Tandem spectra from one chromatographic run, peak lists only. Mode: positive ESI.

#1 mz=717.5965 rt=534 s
184.0733=1.000
715.5868=0.323
577.5189=0.295
578.5311=0.081
579.5383=0.073
185.0790=0.066
308.2972=0.058
125.0004=0.048

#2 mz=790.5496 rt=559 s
603.5359=1.000
184.0738=0.972
604.5370=0.386
605.5513=0.193
185.0795=0.100
787.6047=0.090
606.5573=0.078
341.3061=0.058
602.5294=0.058
788.5988=0.058
339.2941=0.048
265.2544=0.048
788.5280=0.038
350.2659=0.036

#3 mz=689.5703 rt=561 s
689.5739=1.000
411.3472=0.180
551.4997=0.051
184.0767=0.050

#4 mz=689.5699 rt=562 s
689.5726=1.000
411.3443=0.106
184.0742=0.073
433.3380=0.062
551.5026=0.055

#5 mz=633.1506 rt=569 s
633.1504=1.000
355.0706=0.025
357.0771=0.021
301.0620=0.020
300.0626=0.015
356.0677=0.014
359.0324=0.013
225.0643=0.013
223.0669=0.013

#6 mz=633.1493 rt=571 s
633.1517=1.000

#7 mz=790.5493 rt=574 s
184.0737=1.000
603.5346=0.917
604.5383=0.582
605.5488=0.284
185.0780=0.143
606.5559=0.125
341.3087=0.078
339.2888=0.071
265.2551=0.069
787.6076=0.061
352.2828=0.055
607.5563=0.055
247.2457=0.046
350.2686=0.038

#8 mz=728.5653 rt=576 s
184.0740=1.000
591.5330=0.175
339.2858=0.103
185.0784=0.043
604.5388=0.040
124.9979=0.036

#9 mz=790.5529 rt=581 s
603.5352=1.000
184.0741=0.859
604.5376=0.450
605.5482=0.299
606.5536=0.138
787.6044=0.083
352.2845=0.069
185.0767=0.067
341.3053=0.062
186.0789=0.057
607.5555=0.052
95.0864=0.050
265.2531=0.048
124.9997=0.047

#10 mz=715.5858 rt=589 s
715.5848=1.000
184.0741=0.425
577.5134=0.193
411.3474=0.101
437.3626=0.099
578.5223=0.096
433.3329=0.068
599.5032=0.065
459.3464=0.060
434.3310=0.045
600.5172=0.043

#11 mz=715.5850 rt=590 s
715.5844=1.000
184.0740=0.377
577.5146=0.131
437.3611=0.081
433.3330=0.076
578.5336=0.063
459.3493=0.060
575.5056=0.060
411.3510=0.054
438.3687=0.053
185.0774=0.047

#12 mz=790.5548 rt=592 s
184.0743=1.000
603.5340=0.872
604.5375=0.428
605.5526=0.273
185.0766=0.155
606.5516=0.133
787.6031=0.102
186.0760=0.051
267.2728=0.048
352.2832=0.047
341.3095=0.044
337.2776=0.044
265.2522=0.040
339.2919=0.039

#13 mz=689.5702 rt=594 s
689.5692=1.000
411.3474=0.178
184.0715=0.089
433.3286=0.088
551.4974=0.065
574.4878=0.061
412.3498=0.048
383.3107=0.044

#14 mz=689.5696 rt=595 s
689.5704=1.000
411.3524=0.162
433.3270=0.129
184.0732=0.126
573.4811=0.106
551.4999=0.083
437.3641=0.082
434.3283=0.064
383.3235=0.059
552.5057=0.059

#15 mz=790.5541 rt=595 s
184.0736=1.000
603.5345=0.844
604.5381=0.362
605.5485=0.287
185.0765=0.163
787.6038=0.109
606.5500=0.095
265.2521=0.057
339.2901=0.041
788.6035=0.041
125.0009=0.040
341.3016=0.040
352.2852=0.038
607.5456=0.034

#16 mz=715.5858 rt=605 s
715.5854=1.000
184.0723=0.422
437.3642=0.144
577.5173=0.141
411.3457=0.115
433.3301=0.073
599.4984=0.069
459.3493=0.063
578.5186=0.059
438.3690=0.036
600.5021=0.031
434.3332=0.029
412.3445=0.026

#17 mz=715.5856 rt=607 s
715.5835=1.000
184.0745=0.248
577.5212=0.111
411.3468=0.101
433.3281=0.078
599.5032=0.068
459.3433=0.058
460.3526=0.047
578.5209=0.041
437.3625=0.039
412.3474=0.039
265.2548=0.030
135.1172=0.028
600.4954=0.028

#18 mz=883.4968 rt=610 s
715.5822=1.000
716.5857=0.479
283.0193=0.393
305.9793=0.339
741.5975=0.134
306.9835=0.081
717.5984=0.080
883.4973=0.078
742.5933=0.076
603.5415=0.063
437.3633=0.062
689.5626=0.062
718.6032=0.060
433.3224=0.051

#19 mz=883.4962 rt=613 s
715.5847=1.000
716.5850=0.567
305.9821=0.489
283.0202=0.274
741.6006=0.135
717.5920=0.130
742.5925=0.087
411.3495=0.065
306.9825=0.062
437.3602=0.059
883.4965=0.049
603.4989=0.041
715.4519=0.040
599.5013=0.040

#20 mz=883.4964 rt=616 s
715.5862=1.000
716.5897=0.506
305.9821=0.227
283.0204=0.204
741.6042=0.139
717.5925=0.081
742.6031=0.072
577.5127=0.064
437.3694=0.061
718.5989=0.048
433.3272=0.040
689.5652=0.039
883.4952=0.037
599.5001=0.032

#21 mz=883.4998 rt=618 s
715.5842=1.000
716.5861=0.399
305.9816=0.261
283.0186=0.157
741.6053=0.150
717.5887=0.124
742.6046=0.079
883.4954=0.063
433.3273=0.057
306.9801=0.045
460.3456=0.043
459.3402=0.041
577.5178=0.041
689.5657=0.040

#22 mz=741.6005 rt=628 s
741.6022=1.000
299.0628=0.386
603.5326=0.239
184.0732=0.235
359.0275=0.172
605.5545=0.167
149.0468=0.163
437.3670=0.155
167.0553=0.143
281.0500=0.126
239.0947=0.116
415.0352=0.111
459.3425=0.105
360.0276=0.085

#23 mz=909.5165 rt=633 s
741.5992=1.000
742.6038=0.402
743.6171=0.126
305.9783=0.114
216.0020=0.081
715.5991=0.067
625.5236=0.045
689.5800=0.039
306.9793=0.037
459.3454=0.037

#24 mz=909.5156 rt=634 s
741.5979=1.000
742.6078=0.603
743.6068=0.148
715.5851=0.102
305.9800=0.087
173.9890=0.074
437.3607=0.066
459.3511=0.053
742.5494=0.045
306.9836=0.038
744.5997=0.038
216.0009=0.038
438.3599=0.038

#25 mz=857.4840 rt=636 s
689.5698=1.000
690.5754=0.404
715.5856=0.324
691.5728=0.153
716.5883=0.122
741.6017=0.109
305.9823=0.076
411.3497=0.073
742.6079=0.044
433.3331=0.034
855.6888=0.034
579.5488=0.033

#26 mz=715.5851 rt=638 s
715.5862=1.000
184.0742=0.097
437.3647=0.079
411.3498=0.057
577.5244=0.046
433.3273=0.040

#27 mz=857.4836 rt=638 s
689.5692=1.000
690.5710=0.486
715.5823=0.215
691.5836=0.111
405.2984=0.089
741.6073=0.070
692.5799=0.059
742.5999=0.053
716.5895=0.052
383.3179=0.044
411.3495=0.040
601.5211=0.034
718.6024=0.034
433.3272=0.030

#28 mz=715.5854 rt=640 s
715.5825=1.000
433.3268=0.062
409.3363=0.054
184.0745=0.052
411.3426=0.047
437.3651=0.043
577.5228=0.036
265.2527=0.034
599.4971=0.033
459.3437=0.032

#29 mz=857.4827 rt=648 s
689.5697=1.000
690.5722=0.515
691.5728=0.104
715.5820=0.064
716.5847=0.050
383.3172=0.047
411.3465=0.040
433.3227=0.039
579.5388=0.033
405.2944=0.026
692.5695=0.025
717.6136=0.024
741.5971=0.024
601.5131=0.021

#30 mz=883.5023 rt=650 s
715.5865=1.000
716.5870=0.481
717.5971=0.315
216.0010=0.161
216.9207=0.131
689.5703=0.130
173.9912=0.125
741.6016=0.093
718.6051=0.082
690.5638=0.072
742.6068=0.048
742.5716=0.047
881.7167=0.047

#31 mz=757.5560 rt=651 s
184.0744=1.000
689.5697=0.621
690.5758=0.301
691.5851=0.090
433.3359=0.038
698.4715=0.037
146.9827=0.037
601.5131=0.037

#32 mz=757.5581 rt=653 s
184.0732=1.000
689.5688=0.728
690.5701=0.319
691.5678=0.060
579.5380=0.044
146.9833=0.041

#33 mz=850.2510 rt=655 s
355.0701=1.000
356.0719=0.500
299.0617=0.452
371.1011=0.449
359.0299=0.440
223.0636=0.310
429.0897=0.302
285.0101=0.298
357.0688=0.287
715.5878=0.279
372.1010=0.224
430.0866=0.185
300.0593=0.157
360.0293=0.149

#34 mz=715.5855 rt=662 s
715.5854=1.000
409.3336=0.084
605.5533=0.083
411.3501=0.077
433.3311=0.054
410.3386=0.049
431.3171=0.045
606.5508=0.034
628.5337=0.033
627.5368=0.031
432.3117=0.020
412.3512=0.018
434.3280=0.016

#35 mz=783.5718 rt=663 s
715.5847=1.000
184.0738=0.457
716.5855=0.379
717.5960=0.279
146.9820=0.135
718.5994=0.096
723.5031=0.069
439.3766=0.065
599.5045=0.064
577.5109=0.048

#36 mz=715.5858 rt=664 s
715.5857=1.000
409.3336=0.120
411.3511=0.093
433.3300=0.079
605.5502=0.075
431.3158=0.068
627.5297=0.068
267.2726=0.035
628.5350=0.032
432.3187=0.028
412.3511=0.027
606.5520=0.025
434.3328=0.020
439.3846=0.018

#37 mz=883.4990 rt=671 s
715.5840=1.000
717.6000=0.688
716.5906=0.530
718.6083=0.235
719.6147=0.042
743.6157=0.040
433.3228=0.036
431.3169=0.035
744.6207=0.035
605.5470=0.035
461.3775=0.034

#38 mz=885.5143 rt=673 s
717.5986=1.000
715.5901=0.736
718.5988=0.516
716.5869=0.429
719.6033=0.100
743.6051=0.087
433.3405=0.066
196.0697=0.043
883.7304=0.043

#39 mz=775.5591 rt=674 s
717.6008=1.000
715.5882=0.526
718.6066=0.434
716.5888=0.402
719.6040=0.139
433.3276=0.064
109.1024=0.063
80.9488=0.054
775.5509=0.054
627.5325=0.053

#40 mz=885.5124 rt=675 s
717.6016=1.000
718.6033=0.542
715.5837=0.476
716.5903=0.260
719.6033=0.112
743.6226=0.056
489.3917=0.052
767.6243=0.046
411.3415=0.036
605.5538=0.036
883.6825=0.036
439.3811=0.034

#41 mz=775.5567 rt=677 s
717.6003=1.000
718.6025=0.397
715.5847=0.352
80.9482=0.265
716.5919=0.152
719.6169=0.111
773.6266=0.049
82.9483=0.045

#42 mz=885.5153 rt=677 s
717.6014=1.000
718.6014=0.520
715.5821=0.465
716.5823=0.132
719.6085=0.127
433.3305=0.057
743.6197=0.045
439.3759=0.039

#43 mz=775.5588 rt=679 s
717.5994=1.000
718.6029=0.565
715.5864=0.239
716.5903=0.181
80.9487=0.159
719.6039=0.123
439.3759=0.074
82.9435=0.069
461.3636=0.051
775.5662=0.045

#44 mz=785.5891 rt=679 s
717.6036=1.000
718.6060=0.471
184.0738=0.328
715.5829=0.306
716.5864=0.132
719.6083=0.109
461.3601=0.108
146.9836=0.097
439.3838=0.057

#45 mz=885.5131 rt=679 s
717.5987=1.000
718.6033=0.495
715.5875=0.205
719.6021=0.153
716.5886=0.137
439.3778=0.051
461.3577=0.047
883.6895=0.041
732.6342=0.034
743.6154=0.034
239.2380=0.032
744.6201=0.031

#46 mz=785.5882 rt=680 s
717.6009=1.000
718.6063=0.537
184.0734=0.324
715.5873=0.292
719.6132=0.150
716.5752=0.146
439.3739=0.085
461.3595=0.079
411.3441=0.064
782.5669=0.064
783.5797=0.062
146.9818=0.059
90.9770=0.047
523.4677=0.044

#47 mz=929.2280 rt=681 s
929.2263=1.000
355.0688=0.215
371.0999=0.130
356.0695=0.124
357.0664=0.115
299.0640=0.097
360.0257=0.078
359.0253=0.074
430.0884=0.064
301.0589=0.057
718.5984=0.057
361.0280=0.054
223.0663=0.049
225.0405=0.047

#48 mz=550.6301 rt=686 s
550.6286=1.000

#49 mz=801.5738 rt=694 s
743.6155=1.000
744.6157=0.533
745.6248=0.129
80.9485=0.102
82.9468=0.077
439.3772=0.067
717.5929=0.055
799.6134=0.048

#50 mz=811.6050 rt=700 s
743.6153=1.000
744.6194=0.803
745.6191=0.112
808.5707=0.057

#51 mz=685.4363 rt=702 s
685.4355=1.000

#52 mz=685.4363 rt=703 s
685.4366=1.000

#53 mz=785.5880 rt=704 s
124.0880=1.000
717.6018=0.752
718.6044=0.445
125.0833=0.312
184.0753=0.161
719.5992=0.085
495.2690=0.056
607.3943=0.055
411.3429=0.054
783.5537=0.054
433.3239=0.046
123.0890=0.042

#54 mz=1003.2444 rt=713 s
1003.2511=1.000
355.0708=0.410
356.0716=0.290
357.0681=0.278
299.0626=0.255
371.1015=0.191
743.6136=0.184
359.0282=0.179
769.6398=0.168
431.0858=0.164
372.1061=0.137
373.0967=0.120
360.0294=0.118
445.1202=0.116

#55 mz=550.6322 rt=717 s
550.6304=1.000

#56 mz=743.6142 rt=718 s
743.6165=1.000
439.3826=0.081
559.5226=0.063
437.3642=0.060
605.5506=0.047

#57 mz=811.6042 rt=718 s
743.6149=1.000
744.6252=0.359
745.6279=0.117
321.2449=0.070
560.5205=0.061
551.5058=0.059
809.5842=0.048

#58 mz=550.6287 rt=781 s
550.6326=1.000
135.0030=0.052

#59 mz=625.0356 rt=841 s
622.0293=1.000
623.0319=0.177
540.0070=0.122
477.9900=0.045
558.0175=0.045
393.9704=0.034
455.9879=0.029
475.9937=0.028

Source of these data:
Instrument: maXis
Study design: Metabolite profiling of commercial and homemade yogurts, milk with yogurt culture, and organic milk from a food metabolomics class project. Samples differ by product type and brand, with a few runs of solvent blanks and standards.
Method: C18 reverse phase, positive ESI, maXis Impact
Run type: blank
Project: Sytem wide MS class 2018 Food group 4 milk yogurt
Accession: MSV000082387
